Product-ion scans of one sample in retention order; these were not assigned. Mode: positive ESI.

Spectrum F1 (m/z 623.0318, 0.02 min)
strong (>30%): 540.0035 623.0319
medium (5-30%): 331.9453 351.9541 393.9635 413.9710 415.9654 455.9825 475.9903 477.9855 541.0065 558.0165
weak (<5%): 289.9326 353.9471 457.9764

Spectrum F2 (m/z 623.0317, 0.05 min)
strong (>30%): 540.0039 623.0326
medium (5-30%): 331.9441 393.9633 413.9718 415.9648 455.9827 475.9899 477.9853 541.0070 558.0152
weak (<5%): 289.9333 351.9503 457.9779

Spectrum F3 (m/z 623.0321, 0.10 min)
strong (>30%): 540.0042 623.0322
medium (5-30%): 331.9453 393.9636 413.9723 415.9664 455.9839 475.9884 477.9855 541.0084 558.0169
weak (<5%): 311.9387 351.9501

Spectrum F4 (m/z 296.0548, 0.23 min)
strong (>30%): 104.0790
medium (5-30%): 86.0659 105.0823 112.8684 114.8667 236.9767 296.0541

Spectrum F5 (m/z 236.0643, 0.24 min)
strong (>30%): 104.0789 148.9884 162.0219 177.0460
medium (5-30%): 134.0466 163.0268 164.0197 236.0634
weak (<5%): 179.0446 192.0723

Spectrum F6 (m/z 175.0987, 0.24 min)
strong (>30%): 70.0321
medium (5-30%): 112.0618 116.0455 118.0604 130.0731 158.0707 173.0739 175.1012
weak (<5%): 116.0792

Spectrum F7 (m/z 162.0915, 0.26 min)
strong (>30%): 84.9978 102.0637 103.0111 162.0912
weak (<5%): 103.0670

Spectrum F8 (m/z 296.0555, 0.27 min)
strong (>30%): 86.0664 104.0794 112.8690 161.9746 236.9774
medium (5-30%): 94.9006 105.0818 114.8665 116.8645 117.9792 163.9715 165.9447 168.1284 222.9719 296.0571
weak (<5%): 118.0566 119.9750 162.9806 167.9852 236.1379 261.9164

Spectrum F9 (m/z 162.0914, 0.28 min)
strong (>30%): 84.9978 102.0634 103.0108 162.0916
medium (5-30%): 104.0154
weak (<5%): 84.0129 103.0666

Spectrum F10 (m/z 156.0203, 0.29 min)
strong (>30%): 83.0300 93.0156 95.0310 110.0444
medium (5-30%): 81.0143 82.0213 85.0464 98.0653 111.0465 111.0658 112.0259
weak (<5%): 68.0162 70.0317 96.0338 156.0201

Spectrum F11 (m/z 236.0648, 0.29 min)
strong (>30%): 104.0794 162.0220
medium (5-30%): 105.0834 148.9883 177.0467

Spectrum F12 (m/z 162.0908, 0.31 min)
strong (>30%): 84.9976 102.0628 103.0107 162.0910
weak (<5%): 60.0477 104.0134

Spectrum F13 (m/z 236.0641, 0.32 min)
strong (>30%): 104.0792 162.0213
medium (5-30%): 105.0827 148.9881 177.0459
weak (<5%): 87.0134 118.0603 146.0367

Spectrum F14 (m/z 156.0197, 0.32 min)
strong (>30%): 83.0291 93.0153 95.0312 110.0439
medium (5-30%): 68.0162 70.0323 81.0129 82.0218 84.0142 85.0450 96.0349 98.0668 111.0447 111.0651
weak (<5%): 94.0185

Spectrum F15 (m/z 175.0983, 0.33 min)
strong (>30%): 70.0321
medium (5-30%): 72.0475 84.0138 84.0496 111.0646 116.0441 118.0593 128.0812 130.0728 158.0703 173.0718 175.0981
weak (<5%): 71.0164 71.0351 98.0303

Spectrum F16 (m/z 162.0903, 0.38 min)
strong (>30%): 84.9975 95.0196 101.0309 102.0624 103.0117 103.0250 120.0541 162.0910
medium (5-30%): 70.0332 77.0066 79.0217 84.0123 85.0342 86.0301 91.0243 93.0383 98.0314 100.0480 102.0342 104.0146 104.0294 105.0167 108.0151 118.0376 119.0237 123.0159 147.0332 160.0681

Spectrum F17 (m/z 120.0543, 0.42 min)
strong (>30%): 77.0067 91.0241 103.0255 105.0168
medium (5-30%): 92.0278 95.0193 102.0178 104.0295 118.0380 120.0542
weak (<5%): 65.0058 93.0405

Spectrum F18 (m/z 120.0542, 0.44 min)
strong (>30%): 77.0064 91.0240 103.0255 105.0166
medium (5-30%): 95.0201 102.0173 104.0287 118.0383 120.0541
weak (<5%): 92.0277

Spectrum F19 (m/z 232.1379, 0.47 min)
strong (>30%): 84.9973
medium (5-30%): 84.0135 86.0653 108.0164 140.0824 144.0774 162.0432 168.0808 173.0598 232.1377
weak (<5%): 86.0004 130.0252

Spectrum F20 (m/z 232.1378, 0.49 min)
strong (>30%): 84.9971
medium (5-30%): 84.0132 86.0659 144.0778 162.0449 168.0800 173.0580 232.1381
weak (<5%): 86.0013 108.0168 130.0238

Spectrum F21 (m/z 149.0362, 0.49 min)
strong (>30%): 77.0063 103.0256 105.0162
medium (5-30%): 79.0220 84.0135 84.0495 91.0245 95.0199 104.0292 106.0185 107.0214
weak (<5%): 78.0102 102.0182

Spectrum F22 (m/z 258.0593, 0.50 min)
strong (>30%): 84.0134 84.9974 86.0658 104.0784 124.0132 124.9743 130.0250 150.0684 173.0498 184.0532 201.0475 218.0751
medium (5-30%): 73.9908 84.0497 100.0453 112.0486 114.0638 128.0453 130.0614 135.0441 144.0419 146.0365 147.0309 166.0410 196.0790 214.0778 232.0927 242.0856

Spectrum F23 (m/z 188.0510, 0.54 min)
strong (>30%): 115.0272 118.0385 143.0490 146.0365
medium (5-30%): 91.0240 116.0322 117.0315 119.0418 142.0413 144.0559 155.0380 170.0388

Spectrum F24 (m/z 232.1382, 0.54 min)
strong (>30%): 84.9975
medium (5-30%): 84.0134 144.0781 162.0437 173.0590 232.1381
weak (<5%): 86.0019 86.0653 159.0696 168.0815

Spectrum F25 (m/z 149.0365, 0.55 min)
strong (>30%): 77.0065 103.0251
medium (5-30%): 78.0095 79.0221 80.0191 84.0135 84.0497 91.0237 92.0271 95.0194 104.0275 105.0173 106.0201 118.0357
weak (<5%): 93.0407 94.0418 105.0410 107.0241 110.0088 119.0423 134.0204

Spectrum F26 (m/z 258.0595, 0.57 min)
strong (>30%): 84.0136 84.9973 86.0657 104.0789 124.0133 124.9740 135.0431 147.0319 173.0502 184.0546 201.0486
medium (5-30%): 84.0506 94.9831 125.0438 130.0237 130.0602 134.0366 150.0672 166.0415 198.0671 200.9362 213.9698 214.0795 215.0859 218.0769 232.0917 242.1322 256.1040

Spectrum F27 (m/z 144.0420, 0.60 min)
strong (>30%): 84.0136 91.0241 115.0273 117.0311 118.0382
medium (5-30%): 85.0156 89.0077 90.0149 92.0264 103.0258 116.0307 127.0293 128.0243 142.0409
weak (<5%): 140.0246 141.0300

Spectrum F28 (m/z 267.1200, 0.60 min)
strong (>30%): 120.0543 136.0371
medium (5-30%): 84.0134 91.0238 93.0396 103.0253 121.0385 122.0348 137.0403 144.0569 146.0368 166.0645 188.0511 232.0808
weak (<5%): 130.0251 186.0720

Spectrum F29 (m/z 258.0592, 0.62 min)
strong (>30%): 84.0129 84.9976 124.0132 124.9737 135.0429 213.9684
medium (5-30%): 84.0489 86.0014 86.0659 94.0114 94.9835 104.0783 114.0641 115.0481 134.0346 144.0777 146.0369 147.0323 173.0501 174.0568 184.0535 188.0619 197.0250 200.9360 201.0473 214.0810 232.0933 256.1054

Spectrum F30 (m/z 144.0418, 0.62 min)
strong (>30%): 84.0131 91.0237 115.0272 117.0304 118.0382 142.0414
medium (5-30%): 89.0079 90.0156 103.0226 113.0028 116.0316 127.0279 128.0245 129.0279
weak (<5%): 85.0156 87.0128 92.0278 140.0262 141.0303

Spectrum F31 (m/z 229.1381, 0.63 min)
strong (>30%): 84.9974
medium (5-30%): 70.0322 86.0657 116.0438 144.0782 173.0585
weak (<5%): 72.0479 181.0411

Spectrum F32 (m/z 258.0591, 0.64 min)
strong (>30%): 84.9974 135.0427
medium (5-30%): 84.0134 84.0499 86.0658 94.0120 94.9833 104.0785 112.0485 114.0639 124.0134 124.9736 130.0244 132.0762 134.0340 144.0771 146.0352 147.0312 173.0492 184.0537 188.0640 196.9415 200.9350 201.0827 213.9685 214.0794 232.0928 256.1049

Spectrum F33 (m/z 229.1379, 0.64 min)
strong (>30%): 84.9974 116.0435
medium (5-30%): 70.0321 86.0654 144.0778 173.0594

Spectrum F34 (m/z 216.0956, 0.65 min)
strong (>30%): 216.0955
medium (5-30%): 107.0089 119.0225 145.0523 147.0319 172.0653 175.0653
weak (<5%): 91.0238 108.0164 116.0437 118.0380 124.0502 128.0248 132.0322 133.0276 134.0272 135.0340 144.0432 146.0552 148.0374 149.0477 157.0527 161.0499 173.0562 174.0457 176.0675 188.0618 200.0644

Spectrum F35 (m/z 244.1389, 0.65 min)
strong (>30%): 84.9974
medium (5-30%): 83.0186 84.0496 86.0651 141.0771 144.0771 158.0378 174.0455 185.0609 197.1085 201.0819 202.0785 242.0856 244.1369
weak (<5%): 85.9998 101.0301 109.9958 113.0797 147.0330 151.0985 156.1137 200.0662 218.0736

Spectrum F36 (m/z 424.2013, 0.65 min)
strong (>30%): 188.0508 220.1008
medium (5-30%): 90.0245 146.0365 184.0767 189.0544 202.0890 205.0789 221.1037
weak (<5%): 159.0695

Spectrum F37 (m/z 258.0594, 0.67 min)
strong (>30%): 84.9974 135.0422
medium (5-30%): 84.0135 84.0497 86.0658 94.9834 104.0786 112.0476 114.0644 124.0134 124.9735 125.0444 130.0240 130.0617 132.0765 134.0352 144.0779 147.0322 173.0494 184.0538 188.0623 197.0244 200.9363 201.0827 213.9689 214.0798 232.0933 256.1034

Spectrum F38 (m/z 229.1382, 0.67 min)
strong (>30%): 84.9974
medium (5-30%): 70.0321 86.0658 116.0438 144.0782 173.0595

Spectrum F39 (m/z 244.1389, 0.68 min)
strong (>30%): 84.9974
medium (5-30%): 83.0178 86.0013 144.0784 147.0315 158.0373 174.0449 185.0610 202.0790 242.0875 244.1382
weak (<5%): 84.0490 86.0654 130.0399 141.0782 201.0846 218.0746

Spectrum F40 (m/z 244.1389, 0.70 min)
strong (>30%): 84.9975
medium (5-30%): 83.0169 86.0654 119.0227 144.0786 158.0380 174.0455 185.0602 200.0639 202.0800 218.0749 242.0869 244.1385
weak (<5%): 85.9997 113.0796 203.0817

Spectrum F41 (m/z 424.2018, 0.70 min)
strong (>30%): 188.0511 220.1010
medium (5-30%): 90.0245 146.0365 184.0770 189.0544 202.0890 205.0786 221.1044
weak (<5%): 144.0572 159.0688

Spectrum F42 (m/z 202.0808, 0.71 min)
strong (>30%): 118.0385 143.0489 144.0570 146.0364
medium (5-30%): 91.0244 115.0270 117.0322 130.0398 132.0558 142.0412 159.0695 170.0387 188.0513 202.0791
weak (<5%): 155.0377

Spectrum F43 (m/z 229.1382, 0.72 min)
strong (>30%): 84.9975 86.0655 116.0436
medium (5-30%): 70.0319 84.0497 144.0786 173.0591
weak (<5%): 72.0479 133.0271

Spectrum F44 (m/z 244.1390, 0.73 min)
strong (>30%): 84.9974
medium (5-30%): 83.0183 86.0666 119.0221 144.0783 147.0316 158.0386 174.0449 185.0605 200.0643 202.0793 242.0878 244.1364
weak (<5%): 84.0493 101.0308 199.0679 201.0831 218.0729

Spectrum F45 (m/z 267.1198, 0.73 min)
strong (>30%): 84.0134 120.0542 136.0373 146.0369 188.0513
medium (5-30%): 103.0253 118.0384 121.0586 130.0239 144.0571 147.0389 159.0694 185.0865 186.0722 232.0812
weak (<5%): 91.0235 132.0549 181.0757 189.0539 233.0842

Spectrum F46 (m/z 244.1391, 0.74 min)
strong (>30%): 84.9975
medium (5-30%): 83.0182 119.0238 144.0777 174.0448 185.0607 202.0791 244.1368
weak (<5%): 84.0501 86.0013 147.0319 158.0382 200.0635 242.0873

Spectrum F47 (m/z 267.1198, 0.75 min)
strong (>30%): 120.0543 136.0371 146.0366 188.0509
medium (5-30%): 84.0132 103.0251 118.0388 121.0578 130.0248 144.0571 186.0712 232.0806 267.1212
weak (<5%): 132.0556 137.0376 147.0393 159.0689 189.0547

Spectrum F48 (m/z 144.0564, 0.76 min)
strong (>30%): 91.0242 115.0271 117.0311 118.0381 144.0567
medium (5-30%): 77.0055 84.0133 86.0652 89.0079 90.0160 116.0310 127.0282 128.0247 142.0415
weak (<5%): 65.0045 92.0281 141.0314

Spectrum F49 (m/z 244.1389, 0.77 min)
strong (>30%): 84.9974
medium (5-30%): 83.0180 119.0223 144.0782 158.0380 174.0449 185.0600 202.0790 242.0874 244.1376
weak (<5%): 86.0010

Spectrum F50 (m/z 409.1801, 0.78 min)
strong (>30%): 188.0509
medium (5-30%): 146.0364 159.0693 189.0543 205.0787
weak (<5%): 144.0570

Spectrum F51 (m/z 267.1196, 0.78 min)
strong (>30%): 84.0132 120.0543 136.0370 146.0360 188.0508
medium (5-30%): 84.9973 103.0260 118.0391 121.0572 130.0245 132.0556 137.0404 144.0571 159.0686 186.0712 189.0542 232.0804
weak (<5%): 147.0395

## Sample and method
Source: Agaricus buckmacadooi
Acquired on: impact HD
Study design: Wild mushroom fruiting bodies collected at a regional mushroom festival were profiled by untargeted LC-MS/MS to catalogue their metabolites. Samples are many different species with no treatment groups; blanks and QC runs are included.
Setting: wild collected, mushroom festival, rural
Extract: methanol
Material: mushroom fruiting body tissue
Dataset: Mount Pisgah Mushrooms 2019 Samples
Tags: Mushrooms, Mount Pisgah
